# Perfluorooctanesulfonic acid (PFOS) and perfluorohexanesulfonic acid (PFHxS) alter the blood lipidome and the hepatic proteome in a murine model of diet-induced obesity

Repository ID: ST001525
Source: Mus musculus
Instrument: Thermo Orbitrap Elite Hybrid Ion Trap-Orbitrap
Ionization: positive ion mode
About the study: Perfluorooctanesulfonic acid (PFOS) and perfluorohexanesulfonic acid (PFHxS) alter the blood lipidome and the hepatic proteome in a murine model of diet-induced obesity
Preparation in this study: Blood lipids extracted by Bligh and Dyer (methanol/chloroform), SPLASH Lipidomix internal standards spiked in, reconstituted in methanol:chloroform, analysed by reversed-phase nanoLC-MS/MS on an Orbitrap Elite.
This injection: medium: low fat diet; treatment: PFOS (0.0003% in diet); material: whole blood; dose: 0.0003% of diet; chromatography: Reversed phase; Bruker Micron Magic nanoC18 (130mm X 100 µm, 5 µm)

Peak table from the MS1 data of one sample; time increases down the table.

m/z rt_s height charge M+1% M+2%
369.152 14 2.7e4 - - -
357.152 14 2.2e4 - - -
350.251 14 1.6e4 - - -
401.179 14 1.6e4 - - -
439.194 14 1.4e4 - - -
391.194 14 1.4e4 - - -
371.317 14 1.3e4 - - -
379.136 14 1.1e4 - - -
437.178 14 1.0e4 - - -
423.163 14 9.7e3 - - -
397.147 14 9.2e3 - - -
379.122 14 6.9e3 - - -
353.091 151 1.8e4 - - -
373.183 155 9.2e3 - - -
381.068 155 7.9e3 - - -
420.995 155 4.9e3 - - -
387.199 160 4.3e3 - - -
409.154 160 4.1e3 - - -
391.016 160 3.4e3 - - -
351.059 160 3.0e3 - - -
453.052 160 3.0e3 - - -
359.210 160 2.7e3 - - -
467.000 160 2.7e3 - - -
374.989 164 2.6e4 - - -
495.063 164 1.0e4 - - -
390.961 164 8.2e3 - - -
488.981 164 4.3e3 - - -
396.934 164 3.9e3 - - -
363.001 164 3.4e3 - - -
425.058 164 3.1e3 - - -
366.941 164 2.9e3 - - -
362.930 164 2.1e3 - - -
483.063 164 1.8e3 - - -
357.008 169 7.6e3 1 19 68
372.973 169 7.5e3 - - -
451.037 169 5.5e3 - - -
395.080 169 4.8e3 - - -
402.951 169 3.9e3 - - -
579.013 169 2.9e3 - - -
534.987 169 2.8e3 - - -
400.935 169 2.2e3 - - -
428.931 169 2.1e3 - - -
385.003 169 2.0e3 - - -
587.110 169 1.9e3 - - -
382.982 169 1.7e3 - - -
368.888 169 1.4e3 - - -
350.864 169 1.3e3 - - -
424.995 169 1.2e3 - - -
350.987 172 3.1e3 - - -
377.084 172 3.0e3 - - -
403.013 172 2.5e3 - - -
483.076 172 1.6e3 - - -
520.847 172 1.3e3 - - -
465.083 172 1.2e3 - - -
354.873 172 1.1e3 - - -
850.250 176 1.9e4 1 73 52
1077.261 176 1.4e4 1 95 -
1146.325 176 1.4e4 1 98 -
357.072 176 1.2e4 - - -
547.117 176 1.2e4 2 95 -
998.287 176 9.8e3 - - -
1223.343 176 9.0e3 1 64 31
924.269 176 5.6e3 1 83 71
776.231 176 4.2e3 1 73 -
1151.280 176 3.6e3 1 108 108
549.116 176 3.5e3 - - -
658.646 176 3.3e3 2 62 -
584.127 176 3.3e3 - - -
702.213 176 3.3e3 1 61 -
1225.299 176 3.1e3 1 114 101
621.136 176 3.0e3 2 123 -
593.140 176 3.0e3 2 95 -
585.126 176 2.8e3 2 87 -
1056.273 176 2.6e3 1 98 -
1086.321 176 2.4e3 - - -
707.168 176 2.3e3 1 49 -
781.186 176 2.3e3 1 62 -
436.590 176 2.1e3 - - -
452.870 176 2.1e3 - - -
454.867 176 1.9e3 - - -
510.108 176 1.9e3 - - -
629.193 176 1.8e3 - - -
858.204 176 1.8e3 - - -
686.182 176 1.7e3 1 55 -
531.022 176 1.6e3 - - -
1369.382 176 1.5e3 - - -
506.832 176 1.4e3 - - -
423.016 176 1.4e3 - - -
561.107 176 1.3e3 - - -
667.659 176 1.3e3 - - -
635.147 176 1.0e3 - - -
380.969 179 2.8e4 1 8 -
1220.344 179 1.2e4 1 107 -
602.974 179 1.1e4 - - -
999.288 179 9.9e3 1 73 43
1080.260 179 8.1e3 1 55 26
760.200 179 7.1e3 - - -
1294.362 179 7.0e3 1 124 -
431.091 179 6.5e3 - - -
430.913 179 6.2e3 - - -
473.017 179 6.1e3 - - -
1150.323 179 5.2e3 1 39 26
516.944 179 4.5e3 - - -
1004.243 179 3.3e3 1 75 51
1003.243 179 3.0e3 - - -
762.198 179 3.0e3 - - -
560.871 179 2.8e3 - - -
532.908 179 2.7e3 - - -
608.991 179 2.4e3 - - -
929.224 179 2.2e3 1 67 74
658.145 179 2.2e3 - - -
1299.318 179 1.9e3 1 112 -
504.954 179 1.9e3 - - -
1088.321 179 1.8e3 - - -
908.237 179 1.8e3 1 83 -
424.897 179 1.2e3 - - -
1059.273 179 1.2e3 - - -
1371.382 179 1.1e3 - - -
691.137 179 9.5e2 - - -
1131.295 179 8.7e2 - - -
425.288 182 7.6e3 1 23 -
359.240 182 1.8e3 - - -
492.816 182 1.5e3 - - -
412.876 182 1.4e3 - - -
557.094 182 1.3e3 - - -
428.855 182 1.3e3 - - -
490.853 182 1.2e3 - - -
414.840 182 1.0e3 - - -
433.047 182 9.6e2 - - -
541.120 184 1.9e4 1 34 24
470.098 184 3.5e3 - - -
601.088 184 2.5e3 - - -
565.071 184 1.9e3 - - -
481.154 184 1.7e3 - - -
361.032 184 1.3e3 - - -
471.095 184 1.2e3 - - -
476.198 184 1.1e3 - - -
783.185 184 1.0e3 - - -
476.003 184 8.5e2 - - -
1205.313 184 8.0e2 - - -
684.202 186 1.0e4 1 50 -
980.277 186 5.5e3 1 92 74
615.139 186 4.6e3 1 47 29
527.068 186 3.8e3 - - -
833.240 186 2.9e3 - - -
760.219 186 2.7e3 - - -
540.158 186 2.2e3 - - -
778.230 186 2.1e3 - - -
907.259 186 1.9e3 - - -
1130.317 186 1.7e3 - - -
624.236 186 1.7e3 - - -
522.115 186 1.2e3 - - -
690.158 186 1.1e3 - - -
523.114 186 1.0e3 - - -
419.995 186 8.9e2 - - -
637.093 193 1.3e3 1 43 -
448.099 193 1.3e3 - - -
727.144 193 8.3e2 - - -
593.158 198 2.4e4 - - -
963.251 198 2.3e4 1 85 69
815.214 198 2.3e4 1 68 54
1111.288 198 2.2e4 1 109 104
1185.307 198 1.7e4 1 110 -
577.126 198 1.4e4 1 45 32
889.232 198 1.2e4 1 81 65
1259.326 198 1.0e4 1 118 -
667.176 198 1.0e4 1 50 32
741.195 198 1.0e4 1 59 41
799.183 198 3.7e3 1 68 41
521.119 198 2.6e3 - - -
1021.239 198 2.6e3 1 75 79
596.154 198 2.4e3 1 40 -
725.164 198 2.4e3 1 55 42
1334.345 198 2.2e3 1 100 93
595.138 198 2.0e3 - - -
1333.345 198 1.6e3 - - -
669.156 198 1.4e3 - - -
655.121 198 1.3e3 - - -
947.220 198 1.1e3 - - -
873.201 198 9.9e2 - - -
651.145 202 4.5e3 1 50 37
654.124 202 1.6e3 - - -
533.191 205 1.9e3 - - -
374.080 207 1.4e3 - - -
412.852 207 1.1e3 - - -
352.896 209 9.5e3 - - -
354.893 209 7.2e3 - - -
476.831 209 3.4e3 - - -
502.829 209 3.1e3 - - -
500.832 209 2.7e3 - - -
474.834 209 2.6e3 - - -
507.784 209 2.5e3 - - -
385.846 209 2.5e3 - - -
497.873 209 2.4e3 - - -
471.876 209 2.4e3 - - -
588.859 209 2.3e3 - - -
591.817 209 2.1e3 - - -
495.876 209 2.1e3 - - -
383.849 209 2.0e3 - - -
741.749 209 2.0e3 - - -
505.787 209 1.9e3 - - -
598.770 209 1.8e3 - - -
390.801 209 1.7e3 - - -
356.951 209 1.7e3 - - -
388.804 209 1.6e3 - - -
378.893 209 1.5e3 - - -
614.856 209 1.5e3 - - -
380.890 209 1.5e3 - - -
743.746 209 1.4e3 - - -
356.890 209 1.4e3 - - -
617.814 209 1.3e3 - - -
736.794 209 1.2e3 - - -
509.781 209 1.1e3 - - -
410.854 209 1.1e3 - - -
626.764 209 1.1e3 - - -
748.702 209 9.6e2 - - -
478.829 209 8.9e2 - - -
481.027 209 8.5e2 - - -
387.843 209 7.9e2 - - -
593.814 210 3.0e3 - - -
505.152 213 1.1e3 - - -
689.158 213 1.1e3 - - -
381.011 213 9.8e2 - - -
366.933 215 1.9e3 - - -
534.191 217 7.9e2 - - -
430.888 220 1.7e4 1 8 87
428.891 220 7.7e3 - - -
434.882 220 6.4e3 - - -
452.870 220 3.7e3 - - -
454.867 220 3.0e3 - - -
450.873 220 2.0e3 - - -
436.879 220 1.2e3 - - -
483.076 220 1.1e3 - - -
424.897 223 4.3e3 - - -
430.914 224 2.9e3 - - -
375.053 224 8.6e2 - - -
608.210 224 8.0e2 - - -
384.910 224 7.8e2 - - -
602.974 224 7.7e2 - - -
447.123 226 6.8e3 - - -
554.854 226 1.3e3 - - -
432.068 226 1.0e3 - - -
646.902 226 9.7e2 - - -
696.846 226 9.5e2 - - -
380.969 228 6.1e3 1 10 -
454.901 228 3.4e3 - - -
560.871 229 3.3e3 - - -
436.890 229 3.3e3 - - -
516.944 229 2.6e3 - - -
470.873 229 1.1e3 - - -
572.865 229 1.0e3 - - -
566.888 231 9.5e2 - - -
597.060 231 8.9e2 - - -
529.066 232 8.7e2 - - -
465.083 238 1.1e3 - - -
375.077 238 8.8e2 - - -
423.016 238 7.7e2 - - -
527.069 259 3.1e3 - - -
394.082 259 2.5e3 - - -
602.088 259 1.1e3 - - -
409.114 259 9.5e2 - - -
698.255 259 7.6e2 - - -
415.273 262 8.7e2 - - -
543.117 264 3.4e3 1 37 -
596.132 264 2.0e3 - - -
550.217 264 1.7e3 - - -
365.136 264 9.3e2 - - -
998.288 268 1.0e3 - - -
551.217 268 8.8e2 - - -
684.203 270 1.6e4 1 53 35
758.221 270 4.0e3 1 69 -
689.158 270 1.8e3 1 54 -
542.120 271 5.4e3 - - -
613.180 271 4.6e3 - - -
529.073 271 1.4e3 - - -
366.800 271 7.7e2 - - -
615.139 273 4.4e3 - - -
617.136 273 1.4e3 - - -
476.199 273 1.3e3 1 38 -
528.068 273 1.2e3 - - -
624.236 276 1.6e3 1 58 -
350.987 276 1.4e3 - - -
442.301 276 1.2e3 - - -
541.121 278 1.5e4 - - -
393.083 278 1.1e4 - - -
506.086 278 4.1e3 - - -
616.139 278 1.8e3 - - -
469.082 278 1.5e3 - - -
555.173 278 1.0e3 - - -
688.198 278 8.0e2 - - -
601.087 281 2.6e3 - - -
395.062 281 1.4e3 - - -
359.240 281 9.8e2 - - -
612.180 282 1.3e4 - - -
373.104 282 3.4e3 - - -
465.142 282 2.3e3 - - -
522.113 282 1.9e3 - - -
505.087 285 1.2e4 - - -
395.080 285 2.1e3 - - -
492.052 285 1.4e3 - - -
464.150 285 9.4e2 - - -
603.085 285 8.2e2 - - -
508.083 286 9.4e2 - - -
850.251 288 1.7e4 1 76 50
1146.325 288 9.6e3 1 108 85
1221.345 288 7.9e3 1 87 71
998.288 288 6.9e3 1 94 80
1296.364 288 4.4e3 - - -
924.269 288 4.4e3 1 89 56
1294.363 288 4.0e3 - - -
776.232 288 3.8e3 1 61 51
547.118 288 3.6e3 - - -
702.213 288 3.2e3 1 48 37
521.119 288 3.1e3 - - -
669.156 288 2.5e3 - - -
1298.364 288 2.1e3 - - -
628.194 288 2.0e3 1 56 43
760.201 288 2.0e3 1 55 -
548.617 288 1.9e3 - - -
981.278 288 1.9e3 1 77 52
980.277 288 1.8e3 - - -
597.133 288 1.5e3 - - -
621.137 288 1.5e3 - - -
584.627 288 1.3e3 - - -
1056.275 288 1.2e3 - - -
1005.242 288 1.2e3 - - -
1128.314 288 1.2e3 1 100 -
1087.323 288 1.2e3 - - -
1054.296 288 1.1e3 - - -
906.259 288 9.9e2 1 63 66
622.136 288 9.5e2 - - -
982.256 288 8.0e2 - - -
1057.275 292 1.6e3 1 70 -
930.226 292 9.8e2 - - -
446.766 292 8.3e2 - - -
393.297 295 1.1e4 1 22 -
414.270 295 5.6e3 - - -
441.298 295 3.2e3 - - -
371.315 295 3.1e3 1 24 -
469.329 295 1.9e3 - - -
419.316 295 1.7e3 1 28 -
481.154 295 1.2e3 - - -
421.329 295 7.9e2 - - -
1186.308 297 1.5e4 1 84 57
1111.288 297 1.3e4 1 105 94
1185.307 297 1.2e4 - - -
815.214 297 1.1e4 1 74 51
963.251 297 9.5e3 1 94 88
1077.262 297 9.1e3 1 82 84
1259.325 297 7.5e3 1 118 -
1220.344 297 6.8e3 - - -
1295.363 297 5.5e3 - - -
889.232 297 5.1e3 1 71 59
1297.364 297 4.5e3 - - -
580.105 297 4.4e3 - - -
856.206 297 3.7e3 1 52 -
855.206 297 3.7e3 - - -
547.618 297 3.2e3 2 81 -
799.183 297 2.8e3 1 69 45
1021.238 297 2.3e3 1 95 69
1226.299 297 2.2e3 1 84 64
1151.279 297 2.0e3 1 84 81
1003.243 297 2.0e3 1 73 -
633.150 297 1.7e3 - - -
1335.344 297 1.6e3 1 101 -
725.164 297 1.4e3 1 72 -
637.093 297 1.3e3 1 50 -
1076.284 297 1.3e3 - - -
1225.342 297 1.3e3 - - -
781.187 297 1.3e3 - - -
1002.286 297 1.2e3 - - -
1333.346 297 1.1e3 - - -
707.169 297 1.1e3 - - -
1300.319 297 9.7e2 1 113 -
1369.383 297 9.3e2 - - -
947.220 297 8.5e2 - - -
585.127 297 8.4e2 - - -
762.199 297 8.2e2 - - -
639.072 297 8.0e2 - - -
507.083 302 2.9e3 - - -
742.195 302 2.7e3 1 68 -
687.200 302 2.6e3 - - -
566.071 302 9.1e2 - - -
549.022 302 9.1e2 - - -
449.096 302 8.9e2 - - -
466.140 307 1.0e3 - - -
598.130 311 7.9e2 - - -
418.771 312 7.8e2 - - -
430.888 314 1.7e4 1 10 73
428.891 314 8.3e3 - - -
452.870 314 4.7e3 - - -
454.867 314 4.1e3 - - -
450.873 314 2.7e3 - - -
456.864 314 1.7e3 - - -
389.251 314 1.1e3 - - -
1023.217 315 2.4e3 - - -
1025.217 315 2.2e3 - - -
727.143 315 1.5e3 - - -
728.143 315 1.3e3 - - -
802.162 315 1.0e3 - - -
